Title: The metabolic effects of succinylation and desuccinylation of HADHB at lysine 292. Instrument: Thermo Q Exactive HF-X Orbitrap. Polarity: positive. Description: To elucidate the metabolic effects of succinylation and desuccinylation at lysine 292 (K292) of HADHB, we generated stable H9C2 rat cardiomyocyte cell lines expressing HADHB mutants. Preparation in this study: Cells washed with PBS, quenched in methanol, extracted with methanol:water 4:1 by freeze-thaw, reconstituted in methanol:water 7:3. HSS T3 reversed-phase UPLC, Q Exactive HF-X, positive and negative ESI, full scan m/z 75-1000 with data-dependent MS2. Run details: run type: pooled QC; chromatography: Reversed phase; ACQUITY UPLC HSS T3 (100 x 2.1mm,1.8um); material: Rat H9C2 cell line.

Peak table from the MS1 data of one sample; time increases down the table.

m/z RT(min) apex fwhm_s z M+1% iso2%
279.2317 6.46 3.8e6 9 - - -
121.1014 6.46 3.6e6 13 - - -
149.1323 6.46 3.3e6 5 - - -
291.2427 6.46 3.1e6 5 - - -
151.0968 6.46 2.6e6 5 - - -
284.2949 6.46 2.5e6 11 - - -
151.1478 6.46 1.7e6 6 - - -
730.6014 6.46 1.6e6 16 - - -
101.0714 6.46 1.6e6 35 - - -
251.2008 6.46 1.4e6 7 - - -
83.0498 6.46 1.4e6 6 - - -
297.2421 6.47 7.7e6 7 - - -
105.0425 6.47 5.3e6 56 - - -
195.1233 6.47 2.7e6 6 - - -
355.0701 6.47 2.3e6 10 - - -
147.1126 6.47 1.3e6 7 - - -
123.0683 6.47 1.3e6 3 - - -
83.0861 6.47 9.7e5 4 - - -
82.9515 6.47 9.6e5 4 - - -
250.1189 6.48 2.4e6 4 - - -
198.1855 6.48 2.3e6 5 - - -
257.0992 6.48 2.1e6 5 - - -
249.2317 6.48 1.2e6 4 - - -
146.0812 6.48 1.1e6 31 - - -
234.1606 6.48 9.3e5 3 - - -
329.2290 6.50 1.0e7 5 1 15 -
351.2734 6.50 9.5e6 6 - - -
373.2548 6.50 8.6e6 5 1 31 -
456.3521 6.50 5.2e6 5 - - -
519.3263 6.50 3.9e6 7 - - -
417.2820 6.50 3.2e6 5 - - -
745.5499 6.50 2.9e6 6 - - -
410.2663 6.50 2.3e6 4 - - -
358.3684 6.50 2.0e6 20 - - -
264.2250 6.50 2.0e6 4 - - -
467.3319 6.50 2.0e6 29 - - -
506.3246 6.50 1.8e6 6 - - -
786.6886 6.50 1.8e6 14 - - -
774.5262 6.50 1.8e6 9 - - -
171.1496 6.50 1.5e6 10 - - -
278.2475 6.50 1.4e6 6 - - -
239.1482 6.50 1.4e6 4 - - -
798.6066 6.50 1.3e6 5 - - -
259.1672 6.50 1.2e6 7 - - -
130.1591 6.50 1.1e6 11 - - -
191.1068 6.51 9.2e6 5 - - -
215.1066 6.51 8.2e6 5 - - -
776.5511 6.51 6.7e6 46 1 52 -
524.2998 6.51 6.4e6 34 1 38 -
748.5194 6.51 6.3e6 4 1 64 -
744.5566 6.51 5.8e6 5 - - -
395.3003 6.51 3.3e6 5 - - -
500.3783 6.51 3.1e6 4 - - -
256.2640 6.51 2.9e6 7 - - -
749.5873 6.51 2.8e6 13 - - -
345.2040 6.51 1.7e6 4 - - -
203.1796 6.51 1.7e6 16 - - -
227.0637 6.51 1.6e6 3 - - -
516.3070 6.52 5.7e6 8 - - -
203.0705 6.52 4.7e6 5 - - -
219.1746 6.52 4.6e6 13 - - -
468.3447 6.52 4.0e6 19 - - -
317.1892 6.52 3.1e6 6 - - -
796.5874 6.52 2.6e6 6 - - -
129.1277 6.52 2.6e6 5 - - -
255.0992 6.52 2.4e6 3 - - -
161.0597 6.52 2.4e6 4 - - -
452.3136 6.52 2.1e6 6 - - -
389.2288 6.52 2.1e6 5 - - -
838.6197 6.52 1.6e6 5 - - -
78.2873 6.52 1.3e6 25 - - -
88.0763 6.53 9.5e6 13 - - -
233.0962 6.53 7.5e6 5 - - -
227.2008 6.53 4.3e6 6 - - -
728.5602 6.53 3.2e6 21 - - -
123.5780 6.53 2.8e6 10 - - -
123.5832 6.53 1.8e6 9 - - -
800.6212 6.53 1.7e6 8 - - -
726.5386 6.55 6.4e6 34 - - -
769.5583 6.55 5.4e6 30 1 66 -
676.5398 6.55 3.2e6 25 - - -
370.2229 6.55 1.9e6 6 - - -
175.0757 6.55 1.5e6 5 - - -
796.5995 6.55 1.5e6 7 - - -
761.5031 6.55 1.5e6 5 - - -
437.3206 6.56 3.6e6 5 - - -
722.5065 6.56 3.1e6 31 - - -
318.1919 6.56 2.2e6 5 - - -
115.0756 6.56 1.7e6 7 - - -
701.5595 6.57 8.8e6 19 - - -
337.2737 6.57 2.4e6 8 - - -
814.6277 6.57 1.9e6 13 - - -
161.1325 6.57 1.8e6 22 - - -
429.1898 6.57 1.6e6 4 - - -
508.3733 6.57 1.4e6 10 - - -
734.6460 6.57 1.4e6 15 - - -
386.3269 6.58 4.6e6 6 - - -
794.5760 6.58 4.1e6 3 - - -
572.3360 6.58 3.2e6 7 - - -
727.5479 6.58 3.2e6 16 - - -
